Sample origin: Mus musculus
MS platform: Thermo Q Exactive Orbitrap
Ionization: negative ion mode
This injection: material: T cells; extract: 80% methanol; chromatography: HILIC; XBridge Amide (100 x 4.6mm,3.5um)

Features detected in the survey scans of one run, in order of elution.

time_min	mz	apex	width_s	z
8.34	116.9286	2.6e4	36	-
8.34	116.0576	1.8e4	15	-
8.34	141.0555	1.7e4	43	-
8.34	140.9718	1.6e4	12	-
8.37	130.0510	4.2e5	9	-
8.37	89.0019	1.6e5	21	-
8.37	197.9398	1.1e5	36	-
8.37	181.9660	8.4e4	37	-
8.37	199.9370	3.5e4	31	-
8.37	138.0306	2.8e4	41	-
8.37	142.0410	2.5e4	81	-
8.37	126.9981	2.5e4	38	-
8.37	161.0356	2.1e4	36	-
8.37	267.2326	1.7e4	27	-
8.40	304.0707	1.6e5	12	-
8.40	116.0772	3.7e4	98	-
8.40	255.1348	2.8e4	34	-
8.40	201.1131	2.3e4	29	-
8.40	123.9021	1.9e4	48	-
8.40	218.1031	1.8e4	10	-
8.43	312.8227	1.5e5	205	-
8.43	124.0022	1.5e5	12	-
8.43	165.0405	1.2e5	51	-
8.43	130.2434	1.0e5	12	-
8.43	79.9571	6.6e4	5	-
8.43	157.0982	3.8e4	74	-
8.43	129.0507	3.1e4	36	-
8.43	200.1291	2.5e4	96	-
8.45	287.0519	2.0e5	10	-
8.45	89.0343	6.9e4	24	-
8.45	129.0323	3.7e4	14	-
8.45	90.0306	2.7e4	12	-
8.45	183.0412	2.4e4	38	-
8.45	164.0645	2.4e4	12	-
8.48	134.0538	2.6e4	34	-
8.48	305.0447	2.6e4	26	-
8.51	103.0035	2.5e5	5	-
8.51	130.0824	2.0e5	56	-
8.51	88.9361	2.0e5	14	-
8.51	89.0028	1.1e5	12	-
